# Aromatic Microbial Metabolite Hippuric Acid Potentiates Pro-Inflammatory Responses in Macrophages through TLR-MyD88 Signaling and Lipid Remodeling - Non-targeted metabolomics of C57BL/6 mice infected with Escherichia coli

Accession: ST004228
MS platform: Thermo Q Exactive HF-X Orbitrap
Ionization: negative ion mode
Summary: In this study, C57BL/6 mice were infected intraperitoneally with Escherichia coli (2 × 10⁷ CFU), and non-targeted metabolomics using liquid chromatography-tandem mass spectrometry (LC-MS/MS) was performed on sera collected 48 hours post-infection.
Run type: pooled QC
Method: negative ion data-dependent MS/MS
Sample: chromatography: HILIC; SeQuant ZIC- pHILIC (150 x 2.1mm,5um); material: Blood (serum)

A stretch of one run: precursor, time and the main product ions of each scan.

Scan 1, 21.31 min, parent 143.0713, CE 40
[51.5732,8581],[71.0190,8015],[81.4003,9215],[99.9257,9999],[123.6012,9156],[126.3684,8291]

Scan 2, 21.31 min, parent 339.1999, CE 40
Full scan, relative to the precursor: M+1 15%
[50.9436,587],[61.9885,1521],[63.0365,649],[116.9295,790],[183.0121,4802],[199.8523,2756],[229.2099,941],[238.8365,857],[284.2207,662],[304.2522,1144],[329.7425,752],[339.2002,9999]

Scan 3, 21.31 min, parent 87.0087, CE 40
[51.6191,2815],[60.4457,2981],[77.8649,3044],[78.9590,9999],[80.6794,2805]

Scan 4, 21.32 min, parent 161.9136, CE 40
[115.9207,9999],[161.9138,1666]

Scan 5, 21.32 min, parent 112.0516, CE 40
[50.0448,1036],[75.0547,1149],[112.0516,9999]

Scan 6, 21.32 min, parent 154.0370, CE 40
[61.9882,2668],[85.0043,4528],[88.0002,2468],[102.0311,862],[127.0262,9999],[154.0382,1374]

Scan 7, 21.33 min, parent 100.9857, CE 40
[56.9955,8937],[60.9928,9999],[73.0298,8409]

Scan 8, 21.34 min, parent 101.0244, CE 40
[56.9957,9999]

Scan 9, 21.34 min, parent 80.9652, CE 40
[50.9173,380],[78.9595,659],[80.9653,9999]

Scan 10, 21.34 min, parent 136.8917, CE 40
[51.8564,793],[65.0016,2240],[95.4833,997],[136.8916,9999]

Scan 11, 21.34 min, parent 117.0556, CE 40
[99.9259,9999]

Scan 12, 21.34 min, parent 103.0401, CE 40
[102.9231,9999]

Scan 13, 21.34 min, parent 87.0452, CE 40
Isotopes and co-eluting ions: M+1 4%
[75.1618,396],[78.9591,754],[79.8710,418],[87.0452,9999]

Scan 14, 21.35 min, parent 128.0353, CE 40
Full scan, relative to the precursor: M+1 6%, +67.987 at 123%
[53.5135,3764],[53.7855,3420],[57.2929,3232],[115.5305,2961],[128.0356,9999]

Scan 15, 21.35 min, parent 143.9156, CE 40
[68.8422,3093],[68.8611,3484],[69.1376,3137],[71.4477,3061],[85.5426,3386],[99.9259,9999],[107.4188,3203]

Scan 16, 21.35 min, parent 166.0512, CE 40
[79.9574,5908],[80.9652,372],[166.0544,9999]

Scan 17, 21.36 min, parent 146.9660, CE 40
[61.9882,9999],[82.9096,1047],[102.6415,1167]

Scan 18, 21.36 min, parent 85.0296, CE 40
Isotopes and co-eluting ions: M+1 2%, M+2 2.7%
[84.9509,1979],[84.9908,2364],[85.0040,1451],[85.0296,9999]

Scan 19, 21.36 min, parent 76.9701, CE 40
[59.9672,208],[59.9851,155],[76.9701,9999]

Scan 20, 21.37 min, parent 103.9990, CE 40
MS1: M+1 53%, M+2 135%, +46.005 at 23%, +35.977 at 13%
[69.9082,9999],[86.2201,9677]

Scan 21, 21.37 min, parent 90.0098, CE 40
[53.1033,133],[72.7977,140],[74.8430,127],[75.0297,133],[85.5199,120],[90.0098,9999]

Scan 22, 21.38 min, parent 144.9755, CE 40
[104.2265,9999],[138.7096,9853]

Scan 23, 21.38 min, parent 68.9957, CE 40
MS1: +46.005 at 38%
[54.3437,541],[68.9957,9999]

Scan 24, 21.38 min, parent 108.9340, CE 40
[51.6769,3496],[55.4566,3396],[90.9237,9999],[94.0080,3174]

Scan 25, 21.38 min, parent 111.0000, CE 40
[56.0266,1362],[63.0122,1346],[64.0788,1393],[65.9986,4538],[86.9964,1609],[106.0796,1440],[110.9996,9999]

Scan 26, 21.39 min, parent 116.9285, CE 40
[100.9259,9999]

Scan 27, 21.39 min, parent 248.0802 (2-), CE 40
[61.9881,1097],[79.9572,468],[86.4319,327],[91.3634,351],[91.8860,314],[103.4795,313],[108.7585,331],[138.9155,315],[159.1954,341],[166.3152,316],[176.9944,489],[184.0018,7114],[184.5048,1066],[191.0096,401],[248.0804,9999],[262.7748,349],[282.5574,377],[353.5240,336]

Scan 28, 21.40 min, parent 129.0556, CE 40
[59.3115,9999],[101.0319,9470],[114.2471,9835],[120.8876,8165]

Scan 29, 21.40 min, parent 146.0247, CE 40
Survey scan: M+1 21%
[58.0529,3174],[77.9740,2469],[124.7310,2759],[131.3958,2710],[146.0246,9999]

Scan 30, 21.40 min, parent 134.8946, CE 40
[99.9257,406],[134.8947,9999]

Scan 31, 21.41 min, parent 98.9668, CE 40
[57.0343,9999]

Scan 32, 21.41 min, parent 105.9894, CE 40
[51.0139,2096],[59.9962,7021],[78.9590,9999],[102.9302,1931]

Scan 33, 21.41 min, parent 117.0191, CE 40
[99.9258,9999]

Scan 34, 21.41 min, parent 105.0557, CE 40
[52.9699,9159],[81.4081,8891],[89.0467,9999]

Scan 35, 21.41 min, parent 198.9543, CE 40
[61.9882,3762],[93.0345,4494],[106.9186,4827],[152.9116,2127],[180.9446,1424],[198.9545,9999]

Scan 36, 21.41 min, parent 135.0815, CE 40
[73.8921,2130],[90.9234,3171],[135.0819,9999]

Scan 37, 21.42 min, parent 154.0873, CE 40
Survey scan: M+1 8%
[54.9028,398],[61.9881,1133],[66.0099,478],[71.0536,431],[73.9074,433],[78.0741,446],[85.0044,3293],[88.0002,1704],[102.0307,483],[110.0614,564],[127.0261,6005],[141.8255,411],[154.0874,9999]

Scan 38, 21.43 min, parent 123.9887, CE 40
[57.2303,9999],[59.7646,8428]

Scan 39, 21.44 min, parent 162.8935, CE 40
[56.9954,243],[61.9881,206],[63.0349,113],[89.0427,146],[101.0243,226],[116.9208,2727],[118.9930,191],[122.9673,228],[133.0654,645],[135.0451,124],[140.9772,113],[145.8907,658],[147.0819,217],[162.8935,9999]

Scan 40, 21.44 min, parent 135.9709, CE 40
[51.9942,1549],[63.9221,1694],[64.0050,1675],[109.9421,5122],[135.9716,9999]

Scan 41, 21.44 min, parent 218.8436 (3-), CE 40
[54.7930,3025],[54.7964,2975],[118.9182,2083],[186.8537,9999],[201.8502,8067],[204.8643,5034]

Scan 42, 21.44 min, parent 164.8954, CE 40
[74.9907,530],[121.0296,2756],[136.0530,448],[147.8931,721],[149.0096,6884],[164.8957,9999]

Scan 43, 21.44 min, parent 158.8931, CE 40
[61.0173,214],[92.9959,226],[97.0654,352],[113.0967,409],[115.0767,342],[141.8904,488],[158.8931,9999]

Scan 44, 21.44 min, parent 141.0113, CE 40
[50.6808,3840],[51.1424,3559],[62.4087,3108],[89.5435,3899],[104.6398,3359],[137.4034,3142],[141.0110,9999]

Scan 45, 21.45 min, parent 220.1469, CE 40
[106.9990,120],[116.9283,144],[148.0527,699],[205.1235,2866],[220.1470,9999]

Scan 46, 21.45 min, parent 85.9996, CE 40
[52.1206,581],[53.0261,550],[63.7566,587],[75.8985,642],[85.9996,9999]

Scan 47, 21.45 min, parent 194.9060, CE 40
[107.0140,647],[116.9286,530],[117.9288,473],[125.0242,670],[135.0088,2868],[153.0199,892],[160.8925,543],[177.8954,8686],[178.9040,1294],[181.0018,9999]

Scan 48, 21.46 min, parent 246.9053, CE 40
[61.9884,612],[115.0604,474],[153.9203,424],[188.9392,517],[236.0661,582],[246.9056,9999]

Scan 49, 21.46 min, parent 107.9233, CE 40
[66.0348,1413],[99.1203,1672],[99.9259,9999]

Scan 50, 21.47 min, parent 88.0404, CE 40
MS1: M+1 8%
[62.9293,4223],[82.0147,3332],[88.0402,9999]

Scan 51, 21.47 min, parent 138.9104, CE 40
[109.0249,1001],[115.9208,9999],[138.9106,5605]

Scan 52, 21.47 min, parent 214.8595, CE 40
[90.9235,437],[114.9342,3193],[116.9284,3586],[197.8568,9999],[214.8594,6367]

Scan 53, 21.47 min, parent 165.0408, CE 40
[74.9906,927],[91.0218,500],[121.0295,4090],[136.0531,404],[147.8927,1454],[149.0095,9999],[150.0323,740],[165.0420,1753]

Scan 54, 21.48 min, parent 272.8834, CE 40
[61.9883,783],[116.9285,9999],[272.8835,3059]

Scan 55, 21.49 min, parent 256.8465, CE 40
[99.9261,552],[116.9286,9999],[156.8952,536]

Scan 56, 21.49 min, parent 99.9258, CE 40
[81.4330,420],[99.9258,9999]

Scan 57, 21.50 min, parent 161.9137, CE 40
[115.9207,9999],[161.9138,1627]

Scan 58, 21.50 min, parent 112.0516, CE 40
[51.3166,1175],[68.1479,1091],[89.1111,1217],[93.5688,1183],[95.1510,1169],[112.0516,9999]

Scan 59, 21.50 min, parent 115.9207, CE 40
[59.1350,1446],[99.9261,5253],[108.6685,1193],[115.9208,9999]

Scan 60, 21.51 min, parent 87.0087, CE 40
[56.2788,5187],[57.7646,5341],[78.9592,9999]
